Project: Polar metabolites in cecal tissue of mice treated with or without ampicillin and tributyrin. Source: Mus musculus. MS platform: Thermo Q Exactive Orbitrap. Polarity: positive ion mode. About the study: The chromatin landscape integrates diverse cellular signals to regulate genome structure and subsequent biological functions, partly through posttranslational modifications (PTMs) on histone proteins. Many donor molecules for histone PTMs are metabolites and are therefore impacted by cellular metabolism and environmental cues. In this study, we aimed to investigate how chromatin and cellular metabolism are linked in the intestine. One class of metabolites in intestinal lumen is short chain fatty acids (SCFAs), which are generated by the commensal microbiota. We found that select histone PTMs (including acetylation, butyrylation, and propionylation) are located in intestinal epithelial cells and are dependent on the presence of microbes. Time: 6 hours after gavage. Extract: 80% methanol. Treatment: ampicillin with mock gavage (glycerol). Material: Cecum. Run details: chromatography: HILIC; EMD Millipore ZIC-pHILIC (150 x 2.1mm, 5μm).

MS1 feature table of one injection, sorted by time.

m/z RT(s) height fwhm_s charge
800.553 114 7.1e4 6 -
866.585 114 6.8e4 7 -
387.289 116 2.4e5 15 1
363.289 116 9.8e4 15 1
389.305 116 7.1e4 13 1
423.241 116 5.6e4 15 1
369.351 116 5.6e4 18 1
72.972 116 4.9e4 14 -
860.542 116 6.2e5 15 1
623.504 116 6.0e5 18 1
692.522 116 5.3e5 16 -
812.541 116 5.0e5 9 1
862.558 116 4.5e5 11 1
788.545 116 3.9e5 11 -
843.515 116 3.8e5 11 -
785.510 116 3.7e5 11 1
795.517 116 3.1e5 9 1
810.527 116 2.7e5 9 1
726.515 116 2.3e5 13 -
858.527 116 2.3e5 7 1
814.555 116 2.3e5 9 -
445.271 116 2.2e5 11 -
797.585 116 2.2e5 11 1
827.522 116 2.0e5 9 -
864.572 116 2.0e5 9 -
834.527 116 1.9e5 9 -
521.266 116 1.6e5 7 -
585.524 116 1.5e5 7 -
512.277 116 1.4e5 7 -
817.501 116 1.2e5 6 -
690.507 116 1.2e5 9 -
823.492 116 1.2e5 7 -
737.547 116 1.1e5 9 -
589.555 116 1.0e5 7 -
695.503 116 1.0e5 7 -
563.539 116 1.0e5 7 -
726.544 116 9.6e4 9 -
561.489 116 9.0e4 7 -
539.277 116 7.5e4 7 -
361.274 117 2.2e5 15 1
311.258 117 7.6e4 20 -
335.258 117 5.5e4 16 1
744.492 118 5.7e5 14 2
531.690 118 5.5e5 14 -
656.941 118 4.9e5 13 -
784.469 118 3.8e5 9 2
762.458 118 3.6e5 9 -
517.015 118 3.5e5 7 -
747.517 118 3.2e5 11 -
561.710 118 3.0e5 9 -
776.553 118 3.0e5 7 -
783.495 118 2.9e5 11 1
816.576 118 2.4e5 9 -
630.379 118 2.4e5 9 -
613.417 118 1.9e5 6 -
359.258 119 6.9e4 16 1
358.241 119 5.2e4 11 -
546.700 120 6.0e5 13 3
590.397 120 6.0e5 7 3
575.716 120 5.5e5 11 3
591.534 120 5.3e5 13 -
740.444 120 4.8e5 11 -
718.431 120 4.8e5 11 2
561.041 120 4.5e5 16 -
652.392 120 4.5e5 7 2
722.478 120 4.0e5 9 -
649.519 120 3.8e5 11 -
696.418 120 3.4e5 13 2
605.067 120 2.5e5 7 -
504.321 120 2.4e5 7 -
770.970 120 2.0e5 7 -
344.225 121 1.1e5 11 1
221.117 121 6.1e4 14 -
416.267 121 4.4e4 11 -
678.331 121 5.1e5 7 -
573.488 121 5.0e5 16 -
590.902 121 4.9e5 11 -
832.240 121 4.8e5 9 -
532.025 121 4.3e5 13 3
518.369 121 4.3e5 12 -
674.405 121 4.0e5 9 -
793.613 121 3.9e5 7 -
684.203 121 3.7e5 7 -
665.011 121 3.7e5 11 -
517.350 121 3.5e5 11 -
762.959 121 3.5e5 9 -
597.487 121 3.0e5 15 -
488.324 121 2.5e5 9 -
119.085 123 3.8e5 7 -
277.180 123 3.1e5 13 1
259.169 123 2.0e5 11 1
197.081 123 1.1e5 12 -
330.210 123 8.8e4 11 -
419.316 123 5.5e4 12 -
279.159 123 5.5e4 18 -
291.108 123 4.9e4 11 -
367.336 123 4.9e4 9 -
425.364 123 4.7e4 12 -
300.199 123 4.7e4 11 -
373.274 123 4.6e4 7 -
758.222 123 6.0e5 7 1
561.376 123 5.9e5 16 -
693.528 123 5.7e5 9 -
656.582 123 5.6e5 9 -
593.514 123 5.5e5 7 -
447.287 123 5.1e5 16 -
516.354 123 5.0e5 14 -
605.403 123 4.9e5 18 -
635.488 123 4.6e5 9 2
752.074 123 4.3e5 7 -
652.549 123 4.2e5 12 -
568.478 123 4.0e5 12 -
505.891 123 2.7e5 9 -
702.213 123 2.5e5 9 -
655.567 123 2.3e5 7 -
527.300 123 2.3e5 7 -
135.080 125 2.8e5 7 -
399.251 125 9.4e4 16 -
217.089 125 9.0e4 16 -
263.128 125 6.5e4 14 -
272.222 125 5.4e4 12 -
149.132 125 5.0e4 14 -
436.282 125 5.0e4 11 -
632.524 125 6.1e5 9 -
651.536 125 6.0e5 52 -
669.548 125 5.9e5 11 -
738.618 125 5.6e5 9 -
581.242 125 5.5e5 11 -
645.545 125 5.5e5 7 -
472.363 125 5.4e5 14 -
832.633 125 5.1e5 11 -
591.498 125 4.9e5 9 -
681.996 125 4.9e5 16 -
468.389 125 4.8e5 19 -
666.531 125 4.8e5 7 -
726.022 125 4.7e5 11 -
579.928 125 4.6e5 11 -
706.598 125 4.2e5 9 -
748.035 125 4.1e5 7 -
846.557 125 4.1e5 7 -
577.447 125 4.1e5 7 -
579.426 125 3.9e5 14 -
723.053 125 3.9e5 9 -
574.395 125 3.8e5 7 -
466.410 125 3.6e5 9 -
679.568 125 3.2e5 7 -
523.472 125 2.9e5 9 -
606.970 125 2.9e5 11 -
619.529 125 2.8e5 9 -
209.154 126 4.1e5 12 1
313.274 126 4.0e5 14 1
310.310 126 3.5e5 9 1
208.170 126 3.4e5 11 -
341.305 126 2.8e5 11 1
149.023 126 2.6e5 14 -
198.185 126 2.4e5 11 -
173.133 126 2.0e5 11 1
191.143 126 2.0e5 9 1
308.044 126 1.7e5 11 -
120.088 126 1.6e5 7 -
366.373 126 1.6e5 7 -
358.278 126 1.6e5 9 -
81.070 126 1.4e5 12 -
57.069 126 1.4e5 16 -
163.148 126 1.4e5 12 -
429.373 126 1.3e5 12 1
209.177 126 1.3e5 12 -
427.357 126 1.2e5 9 1
172.116 126 1.1e5 16 -
424.364 126 1.1e5 16 -
428.338 126 1.0e5 12 -
227.164 126 9.4e4 9 -
198.149 126 8.9e4 11 -
355.369 126 8.5e4 9 -
310.042 126 8.5e4 11 -
254.211 126 8.4e4 11 -
181.159 126 8.3e4 9 -
416.050 126 8.2e4 9 -
408.369 126 8.0e4 16 -
123.117 126 7.4e4 43 -
57.070 126 6.8e4 16 -
383.331 126 6.6e4 11 -
351.330 126 6.3e4 14 -
344.262 126 6.3e4 7 -
334.310 126 6.2e4 11 -
401.341 126 6.0e4 9 -
133.064 126 6.0e4 9 -
269.081 126 5.9e4 9 -
135.117 126 5.9e4 14 -
93.070 126 5.7e4 46 -
245.175 126 5.3e4 9 -
71.086 126 5.1e4 12 -
170.154 126 4.5e4 11 -
364.342 126 4.5e4 16 -
371.101 126 4.4e4 12 -
510.437 127 5.9e5 12 -
601.440 127 5.6e5 11 -
728.586 127 5.5e5 14 -
556.441 127 5.4e5 14 -
703.506 127 5.2e5 11 -
